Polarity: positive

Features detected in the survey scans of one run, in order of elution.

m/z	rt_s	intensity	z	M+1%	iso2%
109.524	606	3.0e0	-	-	-
100.509	607	2.6e1	-	-	-
111.522	607	2.4e1	-	-	-
153.996	607	6.1e0	-	-	-
306.917	607	3.2e0	-	-	-
139.993	608	2.8e1	-	-	-
117.965	608	8.1e0	-	-	-
172.008	608	1.1e1	-	-	-
107.087	608	3.0e0	-	-	-
129.039	609	3.0e0	-	-	-
346.301	609	1.7e1	-	-	-
694.414	610	3.0e1	-	-	-
368.153	610	1.5e1	-	-	-
243.892	610	7.1e0	-	-	-
165.993	610	6.1e0	-	-	-
167.993	610	5.1e0	-	-	-
112.094	610	4.1e0	-	-	-
699.363	611	2.9e1	-	-	-
135.124	611	6.1e0	-	-	-
144.987	611	6.1e0	-	-	-
661.376	611	3.0e0	-	-	-
100.509	612	2.3e1	-	-	-
279.249	612	3.0e0	-	-	-
169.984	612	1.5e1	-	-	-
111.525	612	1.4e1	-	-	-
700.374	612	1.1e1	-	-	-
100.014	612	9.1e0	-	-	-
147.971	613	4.1e0	-	-	-
142.957	613	3.0e0	-	-	-
154.994	613	1.7e1	-	-	-
660.371	613	1.5e1	-	-	-
145.966	613	4.9e0	-	-	-
127.969	614	6.1e0	-	-	-
138.989	614	7.1e0	-	-	-
447.265	614	3.0e0	-	-	-
659.375	615	2.9e1	-	-	-
354.267	615	1.6e1	-	-	-
169.978	615	1.0e1	-	-	-
101.969	615	6.1e0	-	-	-
124.960	615	4.1e0	-	-	-
201.009	615	4.1e0	-	-	-
335.256	615	1.3e1	-	-	-
145.931	615	1.1e1	-	-	-
732.286	616	4.1e0	-	-	-
429.193	616	3.0e0	-	-	-
111.985	616	2.1e1	-	-	-
153.982	616	8.5e0	-	-	-
677.390	616	5.1e0	-	-	-
101.513	616	5.1e0	-	-	-
366.381	617	8.7e0	-	-	-
258.893	617	9.1e0	-	-	-
112.522	618	1.3e1	-	-	-
158.003	618	1.2e1	-	-	-
243.892	618	7.1e0	-	-	-
130.972	618	3.6e1	-	-	-
700.374	618	5.1e0	-	-	-
101.964	619	3.0e0	-	-	-
130.002	620	5.1e0	-	-	-
185.115	620	3.0e0	-	-	-
100.511	620	2.6e1	-	-	-
102.135	620	4.1e0	-	-	-
143.967	621	2.4e1	-	-	-
112.962	621	1.4e1	-	-	-
184.987	621	2.3e1	-	-	-
112.519	621	1.2e1	-	-	-
125.970	621	4.8e0	-	-	-
659.378	622	1.6e1	-	-	-
492.292	622	1.3e1	-	-	-
156.968	622	8.1e0	-	-	-
114.975	622	1.0e1	-	-	-
147.970	622	4.1e0	-	-	-
100.017	622	4.1e0	-	-	-
111.981	623	2.1e1	-	-	-
111.125	623	6.1e0	-	-	-
452.256	623	5.1e0	-	-	-
103.957	623	4.1e0	-	-	-
368.150	624	1.5e1	2	56	-
138.985	624	5.1e0	-	-	-
101.012	624	4.0e0	-	-	-
128.956	624	3.8e1	-	-	-
139.994	624	2.5e1	-	-	-
339.304	624	3.0e0	-	-	-
140.996	625	1.5e1	-	-	-
732.302	625	1.0e1	-	-	-
102.093	625	6.1e0	-	-	-
497.326	625	2.3e1	-	-	-
731.314	625	1.7e1	-	-	-
659.369	625	1.6e1	-	-	-
143.962	625	1.5e1	-	-	-
112.523	625	1.2e1	-	-	-
159.967	625	1.1e1	-	-	-
142.996	625	6.0e0	-	-	-
112.450	626	3.0e0	-	-	-
677.387	626	6.1e0	-	-	-
368.156	627	1.5e1	-	-	-
695.401	627	1.7e1	-	-	-
660.375	627	1.0e1	-	-	-
733.276	627	9.1e0	-	-	-
113.519	627	4.1e0	-	-	-
182.187	627	2.0e0	-	-	-
367.153	628	2.9e1	-	-	-
732.302	628	1.0e1	-	-	-
779.308	628	6.1e0	-	-	-
354.278	628	3.0e1	-	-	-
101.510	628	4.1e0	-	-	-
241.891	629	2.1e1	-	-	-
117.965	629	1.0e1	-	-	-
286.122	629	8.1e0	-	-	-
185.991	630	5.9e0	-	-	-
242.889	630	4.1e0	-	-	-
140.957	630	3.6e0	-	-	-
335.270	630	3.4e1	-	-	-
157.087	630	3.0e0	-	-	-
143.961	631	2.0e1	-	-	-
497.308	631	1.9e1	-	-	-
700.370	631	1.4e1	-	-	-
158.007	631	9.1e0	-	-	-
367.655	631	9.1e0	-	-	-
101.071	631	4.1e0	-	-	-
694.402	632	3.5e1	-	-	-
113.017	632	1.5e1	-	-	-
355.291	632	8.1e0	-	-	-
243.216	632	6.6e0	-	-	-
169.980	632	1.1e1	-	-	-
368.145	633	9.1e0	-	-	-
158.009	634	1.6e1	-	-	-
147.973	634	6.1e0	-	-	-
335.263	634	1.8e1	-	-	-
452.241	634	8.1e0	-	-	-
569.259	634	5.4e0	-	-	-
701.381	634	4.1e0	-	-	-
112.968	635	7.7e0	-	-	-
275.199	635	7.7e0	-	-	-
617.264	635	6.1e0	-	-	-
111.116	636	4.1e0	-	-	-
112.519	636	1.1e1	-	-	-
114.966	636	8.1e0	-	-	-
182.986	637	1.2e1	-	-	-
101.970	637	3.0e0	-	-	-
694.410	638	1.9e1	-	-	-
241.891	638	1.5e1	-	-	-
100.016	638	8.1e0	-	-	-
125.970	638	4.1e0	-	-	-
111.869	638	2.0e0	-	-	-
128.953	639	3.6e1	-	-	-
145.955	639	1.1e1	-	-	-
171.989	639	9.1e0	-	-	-
117.970	639	8.1e0	-	-	-
101.076	639	8.8e0	-	-	-
137.974	639	5.1e0	-	-	-
139.991	640	3.3e1	-	-	-
111.521	640	2.1e1	-	-	-
144.991	640	6.1e0	-	-	-
497.322	640	5.1e0	-	-	-
112.952	640	5.1e0	-	-	-
286.616	640	5.1e0	-	-	-
130.012	641	7.1e0	-	-	-
102.039	641	6.1e0	-	-	-
101.511	641	5.1e0	-	-	-
730.301	641	1.8e1	-	-	-
112.522	641	1.0e1	-	-	-
128.956	643	3.5e1	-	-	-
143.962	643	2.3e1	-	-	-
111.987	643	1.6e1	-	-	-
144.985	643	7.1e0	-	-	-
110.521	643	5.3e0	-	-	-
111.762	643	3.0e0	-	-	-
165.993	643	1.0e1	-	-	-
130.009	643	8.1e0	-	-	-
167.969	643	2.0e0	-	-	-
158.005	644	1.8e1	-	-	-
169.981	644	1.1e1	-	-	-
111.525	644	1.5e1	-	-	-
112.519	645	1.5e1	-	-	-
126.964	645	5.2e0	-	-	-
223.992	645	7.1e0	-	-	-
114.971	645	6.1e0	-	-	-
108.973	645	5.1e0	-	-	-
156.971	646	1.2e1	-	-	-
419.244	646	2.0e0	-	-	-
516.335	646	2.0e0	-	-	-
100.017	647	1.0e1	-	-	-
112.962	647	1.6e1	-	-	-
303.886	647	8.1e0	-	-	-
243.883	647	7.1e0	-	-	-
109.024	647	4.1e0	-	-	-
354.278	648	1.4e1	-	-	-
521.276	648	8.1e0	-	-	-
258.893	648	8.1e0	-	-	-
102.038	648	4.3e0	-	-	-
112.522	648	1.3e1	-	-	-
125.967	648	7.1e0	-	-	-
116.978	648	3.0e0	-	-	-
261.901	649	3.0e0	-	-	-
158.009	649	1.8e1	-	-	-
154.998	649	1.3e1	-	-	-
174.969	649	3.0e0	-	-	-
100.013	650	1.1e1	-	-	-
114.018	650	7.1e0	-	-	-
153.987	650	7.5e0	-	-	-
